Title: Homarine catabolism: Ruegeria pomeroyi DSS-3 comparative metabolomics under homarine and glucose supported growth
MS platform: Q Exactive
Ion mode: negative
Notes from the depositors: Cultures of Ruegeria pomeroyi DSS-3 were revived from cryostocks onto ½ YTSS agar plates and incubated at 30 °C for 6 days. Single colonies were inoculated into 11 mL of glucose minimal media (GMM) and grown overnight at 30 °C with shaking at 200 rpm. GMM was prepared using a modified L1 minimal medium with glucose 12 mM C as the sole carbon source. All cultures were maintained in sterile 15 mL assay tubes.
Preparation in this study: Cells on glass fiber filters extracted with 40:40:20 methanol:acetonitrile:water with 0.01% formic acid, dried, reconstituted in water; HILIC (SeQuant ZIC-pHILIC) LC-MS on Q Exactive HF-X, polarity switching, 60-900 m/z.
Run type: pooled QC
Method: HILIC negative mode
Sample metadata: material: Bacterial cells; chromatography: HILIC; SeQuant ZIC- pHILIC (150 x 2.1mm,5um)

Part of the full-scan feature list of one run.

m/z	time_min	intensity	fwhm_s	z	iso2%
73.028	0.08	3.4e5	22	-	-
101.060	0.08	2.8e5	4	-	-
148.015	0.08	2.4e5	4	-	-
121.028	0.08	1.8e5	8	-	-
99.008	0.08	1.6e5	4	-	-
152.034	0.08	1.1e5	4	-	-
101.982	0.08	1.0e5	4	-	-
123.008	0.08	8.6e4	4	-	-
88.039	0.13	3.1e5	5	-	-
241.217	0.13	1.3e5	6	-	-
114.935	0.13	8.3e4	7	-	-
165.018	0.13	8.3e4	9	-	-
329.270	0.15	3.2e5	4	-	-
97.039	0.15	3.1e5	6	-	-
101.023	0.15	2.2e5	10	-	-
115.039	0.15	1.8e5	10	-	-
113.034	0.15	1.7e5	20	-	-
100.984	0.15	1.6e5	38	-	-
199.170	0.15	1.2e5	95	-	-
92.049	0.15	1.0e5	19	-	-
61.004	0.15	9.1e4	6	-	-
212.316	0.15	7.5e4	8	-	-
336.327	0.16	1.8e5	9	-	-
128.034	0.16	1.5e5	6	-	-
107.037	0.16	8.1e4	7	-	-
129.091	0.16	7.9e4	37	-	-
171.102	0.16	6.9e4	13	-	-
157.011	0.16	6.3e4	14	-	-
61.001	0.18	3.2e5	25	-	-
117.018	0.18	2.5e5	17	-	-
158.007	0.18	2.4e5	28	-	-
129.055	0.18	8.6e4	10	-	-
103.039	0.18	4.5e4	9	-	-
157.015	0.19	3.5e5	31	-	-
134.035	0.19	3.5e5	14	-	-
123.055	0.19	3.0e5	10	-	-
133.051	0.19	2.7e5	7	-	-
131.035	0.19	2.4e5	6	-	-
186.078	0.19	2.0e5	7	-	-
108.055	0.19	1.9e5	6	-	-
157.051	0.19	1.7e5	6	-	-
149.046	0.19	1.5e5	5	-	-
159.067	0.19	1.5e5	12	-	-
135.067	0.19	1.2e5	6	-	-
162.078	0.19	1.2e5	5	-	-
198.078	0.19	1.0e5	5	-	-
173.046	0.19	8.0e4	8	-	-
123.019	0.19	7.8e4	7	-	-
227.483	0.21	6.5e4	5	-	-
146.965	0.23	1.4e5	13	-	-
82.953	0.23	6.8e4	9	-	-
61.016	0.23	6.6e4	5	-	-
144.056	0.24	9.8e4	11	-	-
216.088	0.24	4.3e4	15	-	-
122.966	0.28	7.2e4	43	-	-
84.989	0.28	4.0e4	5	-	-
152.034	0.29	4.8e4	41	-	-
157.086	0.31	5.4e4	25	-	-
200.094	0.31	3.4e4	6	-	-
61.017	0.32	9.4e4	7	-	-
474.286	0.32	4.3e4	8	-	-
138.909	0.32	3.8e4	6	-	-
314.247	0.32	3.7e4	4	-	-
84.027	0.38	4.6e4	6	-	-
272.883	0.38	4.5e4	14	-	-
61.986	0.39	4.4e4	6	-	-
250.145	0.41	6.0e4	17	-	-
228.932	0.41	5.0e4	35	-	-
61.115	0.42	2.0e5	16	-	-
117.091	0.42	4.8e4	17	-	-
61.036	0.44	1.0e5	24	-	-
90.970	0.44	3.5e4	39	-	-
95.975	0.46	6.3e4	46	-	-
89.023	0.46	6.1e4	24	-	-
165.077	0.47	6.1e4	10	-	-
92.032	0.47	3.5e4	8	-	-
84.019	0.47	3.3e4	5	-	-
61.016	0.49	8.0e4	16	-	-
68.994	0.49	3.7e4	14	-	-
96.976	0.51	9.8e4	34	-	-
227.454	0.51	3.5e4	9	-	-
133.040	0.54	4.4e4	34	-	-
165.019	0.54	3.8e4	24	-	-
61.986	0.54	3.8e4	30	-	-
299.259	0.56	3.4e4	7	-	-
97.039	0.59	1.2e5	19	-	-
187.062	0.59	5.3e4	13	-	-
110.043	0.59	4.0e4	26	-	-
158.071	0.59	3.5e4	30	-	-
158.046	0.59	3.5e4	10	-	-
107.037	0.61	4.5e4	29	-	-
156.996	0.62	3.3e4	14	-	-
124.050	0.64	1.5e5	34	-	-
191.093	0.64	5.5e4	7	-	-
140.045	0.64	5.5e4	20	-	-
160.062	0.64	5.5e4	8	-	-
164.082	0.64	4.6e4	36	-	-
151.062	0.64	4.1e4	32	-	-
200.093	0.64	4.0e4	27	-	-
204.913	0.66	6.6e4	15	-	-
